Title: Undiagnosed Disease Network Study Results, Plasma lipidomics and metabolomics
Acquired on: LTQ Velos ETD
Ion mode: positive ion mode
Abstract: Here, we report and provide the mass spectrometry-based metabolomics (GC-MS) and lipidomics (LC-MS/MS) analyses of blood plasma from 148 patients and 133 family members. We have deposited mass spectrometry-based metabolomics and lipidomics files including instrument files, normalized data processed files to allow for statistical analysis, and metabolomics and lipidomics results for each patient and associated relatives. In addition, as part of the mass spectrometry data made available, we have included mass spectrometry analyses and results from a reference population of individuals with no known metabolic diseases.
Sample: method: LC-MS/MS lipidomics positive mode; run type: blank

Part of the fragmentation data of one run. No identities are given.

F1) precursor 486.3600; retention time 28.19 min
(102.0237,674); (223.2693,653); (265.1377,999); (279.1484,792); (283.2637,757); (329.1724,955); (350.8616,710)

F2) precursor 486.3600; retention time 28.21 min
(178.9732,32); (354.1928,45); (355.2494,34); (368.3793,33); (386.3810,37); (398.4568,72); (399.2619,999); (401.2163,124); (409.3713,43); (410.3500,32); (425.4012,41); (426.1955,110); (427.2033,37); (428.2852,163); (441.2493,56); (443.1873,38); (450.2514,79); (451.3245,80); (458.3538,30); (467.7303,64); (468.3679,497); (469.2784,732); (477.5836,106)

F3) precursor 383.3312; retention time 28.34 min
(123.0252,50); (157.1393,104); (163.1683,81); (211.1860,44); (225.1011,47); (239.2248,61); (247.2503,102); (253.1725,104); (257.2320,54); (271.1977,45); (295.2195,115); (309.1861,51); (323.1690,188); (325.2553,57); (327.1656,239); (337.2758,61); (347.1820,67); (355.2821,45); (365.2802,999); (366.3146,68)

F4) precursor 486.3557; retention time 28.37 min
(101.9654,641); (102.1271,905); (121.0984,477); (127.1299,494); (135.0737,445); (157.9068,476); (177.8401,569); (199.8682,521); (255.2355,999); (256.9612,590); (268.1975,612); (328.3744,519); (329.1692,707); (343.2211,624); (435.0929,567)

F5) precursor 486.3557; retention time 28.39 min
(399.2294,999); (400.2996,31); (401.1384,91); (409.2718,35); (410.3032,44); (411.4222,30); (423.3573,41); (426.3076,109); (428.3914,101); (429.4331,31); (440.2708,38); (442.3470,64); (444.3901,36); (450.3231,61); (451.2339,81); (467.4286,56); (468.3510,490); (469.2948,505); (470.0026,31); (477.8252,41)

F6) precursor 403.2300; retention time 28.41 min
(273.1204,32); (283.2780,999); (284.2678,292); (329.1273,428); (343.2453,46); (361.0851,57); (384.3662,76); (385.3286,245); (386.3383,43)

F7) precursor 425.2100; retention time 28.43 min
(123.0785,78); (165.0822,37); (179.1745,46); (181.1038,38); (194.9909,58); (197.2175,36); (209.1150,46); (221.1041,35); (223.0994,36); (233.2707,50); (237.1894,53); (239.0562,81); (251.2067,58); (253.2018,45); (265.2366,38); (267.2026,87); (279.1740,37); (281.1767,84); (293.2793,55); (295.1561,134); (307.2120,37); (309.2981,93); (325.2128,67); (337.2877,122); (351.2486,88); (363.4472,50); (365.2113,999); (366.2486,80); (367.1814,202); (369.2813,45); (379.3690,124); (381.2557,79); (383.3030,69); (389.3243,92); (407.3458,664); (408.3349,298)

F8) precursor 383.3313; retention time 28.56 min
(123.0537,55); (137.1244,71); (157.1844,81); (163.1075,89); (183.1978,57); (213.1975,49); (225.2366,49); (239.1503,75); (247.1822,105); (253.1383,133); (267.2102,61); (271.2207,73); (295.1763,124); (309.2630,67); (323.1314,225); (325.1374,69); (327.0768,243); (337.1635,53); (339.2113,62); (341.3000,61); (347.2549,69); (365.3058,999); (366.2420,95)

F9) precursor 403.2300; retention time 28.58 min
(283.2625,999); (284.2526,302); (329.1594,360); (343.1458,47); (358.9982,30); (361.3064,33); (367.2399,40); (384.2841,69); (385.2643,194); (386.2738,60)

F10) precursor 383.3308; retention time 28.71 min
(123.1602,83); (135.0668,49); (137.1400,90); (157.0685,96); (211.2157,51); (225.1819,57); (239.1680,57); (247.1956,111); (253.1301,151); (269.0346,54); (271.2278,73); (295.1715,154); (309.2052,63); (323.2483,249); (325.2196,124); (327.2007,209); (337.3761,75); (339.3305,55); (347.3739,75); (355.2644,52); (365.2870,999); (366.3242,70)

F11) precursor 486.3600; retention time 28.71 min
(133.0874,744); (141.1669,733); (142.0798,805); (152.8804,707); (159.9977,798); (237.1453,828); (283.2627,999); (345.2055,724); (379.2126,752); (401.1608,898); (447.9053,814)

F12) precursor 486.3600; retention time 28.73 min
(283.2349,24); (294.2207,18); (311.2848,23); (326.0804,19); (337.2787,28); (338.2719,19); (340.2808,19); (356.3320,25); (368.0080,21); (396.1867,19); (397.3431,18); (399.3542,568); (400.9503,87); (412.2103,26); (422.9260,22); (424.3654,17); (426.2216,92); (427.1855,63); (428.2336,74); (440.4196,22); (441.5211,21); (442.3732,25); (448.2174,21); (450.3259,23); (451.3030,68); (467.8073,68); (468.5516,263); (469.3308,221); (477.3654,24); (486.3614,999)

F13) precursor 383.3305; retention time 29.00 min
(123.0912,63); (137.0910,51); (157.0929,111); (163.1956,69); (183.1740,42); (207.2234,42); (211.2666,48); (223.1936,60); (237.2244,47); (239.1647,71); (243.1918,42); (245.1869,43); (253.1368,122); (267.1807,47); (271.1874,48); (281.2273,45); (283.1400,48); (295.1828,126); (301.2244,73); (309.2253,68); (323.2072,224); (325.1952,93); (327.1546,156); (337.2518,45); (339.2952,52); (347.3383,54); (355.4283,45); (365.2999,999); (366.2765,75)

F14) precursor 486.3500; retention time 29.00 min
(102.1279,436); (115.8961,401); (160.9318,362); (160.9394,382); (164.0989,416); (196.1830,419); (283.2648,999); (302.9991,548); (330.1804,622); (343.2244,643); (460.3576,493)

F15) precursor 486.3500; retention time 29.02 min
(183.1655,31); (255.2576,37); (299.0989,32); (311.3837,31); (325.3063,35); (354.2638,36); (355.2332,32); (365.2044,36); (367.4508,42); (381.2979,35); (398.2776,75); (399.2364,999); (400.3167,34); (401.1776,200); (410.3237,32); (412.2830,34); (423.1740,60); (425.4977,42); (426.2990,127); (427.2650,50); (428.1663,115); (429.0594,43); (440.1802,68); (441.4120,52); (442.2032,42); (450.1013,64); (451.2437,100); (459.3940,34); (467.5409,58); (468.3307,454); (469.2697,482); (477.7697,51)

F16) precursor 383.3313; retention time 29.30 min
(81.0823,52); (107.0677,49); (109.1470,49); (123.1102,74); (137.0656,66); (157.1599,105); (193.1439,62); (195.1378,50); (209.0721,50); (211.1105,54); (213.2289,51); (237.2031,50); (239.2414,93); (247.2842,121); (251.1205,53); (253.2982,125); (266.9200,53); (269.0863,48); (295.1618,150); (301.2559,71); (309.3487,83); (323.1706,265); (325.2321,79); (327.1310,241); (337.2090,61); (347.2160,65); (355.2697,56); (365.2928,999); (366.3119,59)

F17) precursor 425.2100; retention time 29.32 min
(123.0356,79); (181.1193,59); (209.2007,44); (223.1566,42); (233.1699,44); (237.1371,97); (239.2176,58); (251.1615,68); (253.2053,55); (267.2139,77); (279.1311,50); (281.2836,37); (291.3522,37); (295.2862,131); (307.2774,40); (309.1911,72); (311.2682,66); (321.2413,40); (323.2439,70); (325.3403,38); (337.2336,110); (343.1798,67); (351.1683,87); (363.1773,41); (365.1783,999); (366.1281,90); (367.1278,207); (369.1588,58); (379.2636,70); (381.2301,51); (383.1984,40); (389.3303,66); (397.4391,36); (406.3527,114); (407.3037,606); (408.3713,198)

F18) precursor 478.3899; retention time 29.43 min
(123.0944,46); (181.0815,42); (307.3318,79); (321.1797,47); (323.1571,44); (334.1550,45); (335.3023,61); (345.2133,42); (348.2373,68); (349.2569,48); (361.1671,53); (365.2342,52); (379.2686,64); (391.3487,119); (393.0981,238); (394.0365,65); (397.1834,45); (404.2843,49); (415.2651,77); (416.3337,44); (417.2368,105); (418.1742,259); (419.1698,257); (420.1576,140); (421.1599,236); (432.3867,56); (433.3216,104); (434.2047,65); (435.2602,156); (436.2507,94); (437.0861,54); (442.4030,96); (443.2343,179); (460.4041,614); (461.2686,999); (469.2823,83)

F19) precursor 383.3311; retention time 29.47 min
(123.0622,78); (137.0664,61); (157.1106,104); (183.2227,57); (209.1272,66); (211.1122,60); (223.1643,53); (237.1965,53); (239.1770,73); (247.2310,153); (251.1154,71); (253.2230,185); (267.2014,56); (269.2089,51); (271.2648,50); (281.2287,68); (283.1765,51); (295.1241,153); (301.2470,133); (309.1638,86); (311.1689,57); (323.1356,247); (324.2251,52); (325.1405,133); (327.0842,213); (337.2888,60); (339.1927,52); (347.1452,60); (355.3866,54); (365.2970,999); (366.2890,81)

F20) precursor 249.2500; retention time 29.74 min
(118.1121,279); (132.0947,999); (231.1402,110)

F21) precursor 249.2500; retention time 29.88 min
(118.1358,280); (132.1331,999); (231.1490,107)

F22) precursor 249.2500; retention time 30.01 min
(118.1095,282); (132.1359,999); (231.1927,113)

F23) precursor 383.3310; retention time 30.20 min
(123.0619,93); (137.1368,81); (157.1149,98); (163.1771,94); (179.1016,50); (183.1972,58); (193.1823,56); (197.1499,66); (223.0852,53); (239.1251,69); (247.2996,87); (251.2525,63); (253.0988,180); (257.2630,60); (267.1862,59); (269.1515,50); (271.2939,62); (295.1730,145); (301.2886,112); (309.1399,57); (323.1922,224); (324.2263,53); (325.1725,99); (327.2264,252); (337.2447,76); (341.2249,72); (347.2407,68); (365.2842,999); (366.2698,67)

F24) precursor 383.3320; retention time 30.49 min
(123.1504,85); (137.1011,65); (157.0504,97); (181.2061,45); (183.0958,51); (193.0963,54); (197.1496,55); (211.1381,54); (225.1896,52); (239.1720,77); (247.2686,94); (251.1291,75); (253.1798,187); (267.1449,53); (269.1333,56); (271.2541,62); (285.2056,46); (295.1921,147); (301.2090,77); (309.1957,93); (323.1296,251); (325.1726,87); (327.0900,215); (337.3231,67); (339.2735,46); (341.2314,53); (347.2586,69); (355.3867,52); (365.2994,999)

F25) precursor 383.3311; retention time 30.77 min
(123.1120,87); (137.1194,102); (157.1611,107); (181.1491,51); (183.2140,55); (197.1905,58); (209.1534,59); (223.2056,52); (225.1848,65); (237.1384,71); (239.2539,100); (247.2797,93); (253.1925,170); (267.2104,62); (271.2628,52); (283.1239,57); (295.1579,144); (301.2488,118); (309.1623,89); (311.2330,50); (323.2222,259); (325.2085,100); (327.1735,277); (337.3686,82); (341.2980,58); (347.3435,72); (355.3090,84); (365.2980,999); (366.3929,64)

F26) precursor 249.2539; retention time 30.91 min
(118.1008,278); (132.1276,999); (231.1338,101)

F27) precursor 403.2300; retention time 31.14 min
(283.2748,999); (284.2850,276); (329.1334,340); (343.1579,51); (361.2199,34); (367.0924,40); (384.3787,46); (385.3125,147); (386.2450,41)

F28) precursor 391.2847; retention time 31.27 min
(99.1146,38); (113.0813,310); (114.0990,143); (149.0079,857); (149.9955,451); (157.0517,31); (166.9524,175); (168.0559,98); (195.1017,46); (261.1090,111); (262.1197,138); (279.1992,395); (280.1542,764); (306.9600,36); (329.1675,32); (331.3330,27); (332.0884,109); (333.2074,51); (348.3606,37); (357.2312,62); (373.3262,65); (374.2852,221); (375.2138,175); (384.1580,28); (391.2905,999)

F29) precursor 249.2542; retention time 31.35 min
(118.1357,284); (132.1225,999); (231.1365,103)

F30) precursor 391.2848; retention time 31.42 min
(71.0872,156); (72.1027,47); (113.0731,363); (114.0944,155); (149.0134,999); (149.9965,517); (166.9770,194); (167.9970,96); (195.0956,42); (261.1823,96); (262.1403,142); (279.1130,512); (280.1187,775); (332.0995,111); (333.1026,43); (334.1851,55); (350.1761,32); (356.2789,42); (357.1546,53); (373.2687,59); (374.2318,298); (375.2613,238)

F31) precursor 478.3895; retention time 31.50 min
(115.0518,30); (157.1642,34); (251.0864,38); (265.1171,30); (293.1185,53); (305.2002,32); (341.2750,37); (346.1452,34); (348.2488,38); (349.2669,49); (361.2683,42); (379.3065,34); (391.2855,83); (393.0405,99); (394.0554,47); (396.3148,35); (398.4555,30); (404.3283,34); (415.3549,42); (416.2780,31); (417.2130,63); (418.2038,166); (419.2085,207); (420.1660,99); (421.1822,116); (432.2985,40); (433.4117,46); (434.3272,51); (435.2729,62); (442.3080,70); (443.2543,116); (459.5047,82); (460.3420,408); (461.3024,584); (469.3856,33); (478.3965,999)

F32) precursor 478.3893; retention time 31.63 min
(123.0006,32); (263.2073,28); (275.0149,28); (293.1846,34); (307.2028,35); (319.1737,35); (321.2256,37); (337.2725,31); (348.2728,51); (359.1962,29); (361.2449,64); (364.2259,29); (365.2499,32); (377.2605,37); (379.2458,41); (390.3824,38); (391.2980,61); (393.1130,117); (394.0100,37); (404.2826,36); (415.0208,64); (418.0324,247); (419.1727,209); (420.3996,122); (421.2851,131); (432.2609,39); (433.3429,83); (434.4515,41); (435.2648,61); (436.2915,35); (437.2377,43); (442.1777,68); (443.2704,125); (460.3956,396); (461.3103,598); (478.3943,999)

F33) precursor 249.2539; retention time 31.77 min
(118.1260,280); (132.0997,999); (231.1318,123)

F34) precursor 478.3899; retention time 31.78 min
(123.1496,26); (157.1343,25); (293.2104,34); (309.2275,37); (321.2505,46); (333.3535,31); (337.2596,31); (341.1353,33); (347.3432,37); (361.2671,38); (365.2890,70); (377.2623,28); (379.2100,29); (391.3438,56); (393.1232,87); (394.1007,26); (405.3510,33); (406.2777,30); (415.0805,83); (418.3581,153); (419.2544,201); (420.2181,78); (421.1620,148); (432.2111,27); (433.3459,48); (434.3159,30); (435.2018,78); (436.1004,67); (437.1696,64); (442.4137,75); (443.3055,111); (450.4292,28); (459.5550,118); (460.4042,410); (461.3116,566); (478.3943,999)

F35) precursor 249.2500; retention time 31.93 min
(118.1479,251); (132.1419,999); (231.1738,107)

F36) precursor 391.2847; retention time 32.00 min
(71.0754,137); (113.0892,300); (149.0274,818); (149.9936,400); (167.0177,167); (168.0315,88); (195.1154,49); (260.9948,104); (262.1323,125); (279.2389,450); (280.1702,817); (307.2547,37); (332.2114,94); (333.1432,46); (334.1754,42); (348.2501,33); (356.3459,28); (357.2326,60); (374.3197,235); (375.3019,172); (384.3414,35); (391.2893,999)

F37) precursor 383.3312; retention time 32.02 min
(107.1113,57); (123.1262,77); (137.1094,64); (157.1080,121); (163.1423,81); (183.2096,49); (211.1095,61); (223.1003,49); (225.2117,50); (239.1574,68); (247.2659,109); (251.1688,61); (253.1973,155); (267.3024,54); (269.2388,48); (271.1957,54); (281.0896,58); (283.3118,48); (295.1129,149); (301.2234,71); (309.1847,81); (323.2197,281); (325.2557,140); (327.1309,250); (337.3123,74); (339.2508,62); (347.3198,83); (365.2759,999); (366.3236,73)

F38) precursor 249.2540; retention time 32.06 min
(118.1199,285); (132.1138,999); (231.1412,100)

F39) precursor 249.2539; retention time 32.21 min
(118.1603,269); (132.1599,999); (231.1840,106)

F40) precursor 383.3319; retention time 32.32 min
(123.0242,66); (137.0773,62); (157.0702,85); (163.1224,89); (181.1289,47); (209.0756,66); (211.0522,64); (213.1133,49); (223.1788,51); (239.1133,82); (247.1834,97); (251.0912,72); (253.1894,156); (257.2800,65); (271.3030,50); (281.1252,59); (295.1447,156); (301.1472,80); (309.1670,61); (323.1234,265); (325.1784,97); (327.1332,227); (337.2876,71); (339.1930,60); (341.1606,57); (347.0211,55); (355.2932,59); (365.2577,999); (366.2471,51)
